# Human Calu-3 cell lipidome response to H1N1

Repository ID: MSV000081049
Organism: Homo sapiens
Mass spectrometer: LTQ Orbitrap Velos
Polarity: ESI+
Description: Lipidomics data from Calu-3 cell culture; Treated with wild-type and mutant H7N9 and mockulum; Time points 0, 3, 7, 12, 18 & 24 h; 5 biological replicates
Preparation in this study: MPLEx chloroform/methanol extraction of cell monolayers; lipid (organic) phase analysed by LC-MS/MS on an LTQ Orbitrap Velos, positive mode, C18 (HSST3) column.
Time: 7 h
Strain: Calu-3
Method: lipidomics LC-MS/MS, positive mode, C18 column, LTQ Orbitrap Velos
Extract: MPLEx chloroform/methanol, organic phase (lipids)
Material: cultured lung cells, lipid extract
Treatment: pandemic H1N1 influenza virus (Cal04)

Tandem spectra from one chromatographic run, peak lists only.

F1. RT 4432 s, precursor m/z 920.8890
strong (>30%): 862.7668 903.8442 882.1807 865.5068 639.6486 474.4246 699.6346 311.1848 895.9481 738.9386 648.7697 904.6318 636.7602 679.8687 863.7744
medium (5-30%): 591.5996 731.6825 905.2808 810.8503 277.2187 864.8522 408.2991 668.9459 769.6702 905.9237 441.2375 807.8663 597.3769

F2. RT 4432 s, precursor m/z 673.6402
strong (>30%): 97.1000 111.1155
medium (5-30%): 95.0844 109.0998 123.1153 125.1308 673.6401 121.0997 135.1151 265.2491 149.1304 107.0841
weak (<5%): 137.1307 151.1461 247.2378 323.2902 93.0688 391.3879 163.1457 165.1613

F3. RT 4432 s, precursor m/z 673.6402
strong (>30%): 391.3476
medium (5-30%): 307.3845 655.7551 289.2544 219.1830 323.3480 151.1636 363.4266 233.2108
weak (<5%): 275.2449 177.1760 261.3082 247.2231 163.1321 392.1044 179.1444 417.4413 405.4587 149.1403 656.5602 205.2039 209.1331 317.3468 191.1324 545.6142 293.3520 627.7991 389.8577

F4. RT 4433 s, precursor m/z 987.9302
strong (>30%): 969.9590 970.9487 927.9318 968.9590 952.0771 390.0731
medium (5-30%): 687.7648 425.0557 716.7555 604.5448 855.9746 703.6636 955.8257 866.7778 799.7062 662.6587 949.5342 388.1033 887.8833 309.2921 424.2141 735.8850 289.2485 602.8271 836.9695 689.5483 678.7412 633.5383

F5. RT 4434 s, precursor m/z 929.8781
strong (>30%): 97.1001 257.2440 111.1155 95.0844 109.0998
medium (5-30%): 135.1151 265.2491 123.1152 121.0996 149.1304 247.2387 125.1311 577.5104 139.1100 163.1458 153.1255 125.0945 673.6423 137.1304 107.0840 239.2341 191.1764 177.1614 151.1460 647.6235 167.1415 184.0702 93.0687

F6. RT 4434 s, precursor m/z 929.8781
strong (>30%): 673.6927 647.6612
medium (5-30%): 577.6082 563.5908 661.7286
weak (<5%): 321.3138 619.7859 659.8008 655.8734 674.7604 591.7445 645.6453

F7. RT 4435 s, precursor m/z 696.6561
strong (>30%): 133.0843 311.2896 544.1568 484.7217 237.8716 525.0770

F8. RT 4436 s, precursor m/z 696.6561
strong (>30%): 665.7660 640.0699 678.6716 393.3262 513.4786 677.8491 627.6268

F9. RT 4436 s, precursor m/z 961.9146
strong (>30%): 943.7913 944.8262
medium (5-30%): 623.6401 557.3203 848.9325 927.0171 613.3917 896.1973 692.8782 799.8857 311.2607 783.5996 929.2406 952.3513 901.9426 673.7916 736.7052 906.1128 903.2157 597.7579 426.0150 640.7091 837.5402 604.8096 915.6941 509.9748 424.9979 924.4929

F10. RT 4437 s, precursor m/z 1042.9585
strong (>30%): 743.6805 631.5568 715.6509
medium (5-30%): 95.0845 109.0997 659.5875 603.5262 97.1000 265.2493 687.6190 121.0996 123.1153 135.1150 377.3735 111.1153 769.6926 149.1304 137.1309 247.2395 293.2816 390.0273 349.3421
weak (<5%): 93.0689 771.7091 151.1460 321.3094 689.6372 633.5827

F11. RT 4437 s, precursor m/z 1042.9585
strong (>30%): 743.8032 631.6460 715.9451 1024.6331
medium (5-30%): 1026.0242 603.5485 717.9064 428.0302 450.0157 687.8266 896.9980 677.7598 685.8898 390.0290 741.9376 987.2489 1008.1257 884.8177 1009.3710 744.4391 983.0814 331.3134 942.7913 659.8595 790.7213 424.4160 657.5104 593.6340

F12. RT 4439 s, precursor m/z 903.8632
strong (>30%): 257.2437 184.0705
medium (5-30%): 97.1000 111.1154 604.5289 603.5241 95.0844 109.0998 285.2748 123.1143 265.2499 121.0995 551.4875
weak (<5%): 185.0732 103.0742 341.3318 304.1048 135.1140 657.5752 714.3260 219.1498 221.9626 135.0789 162.9954 252.9649 478.5600 370.2428 134.1164
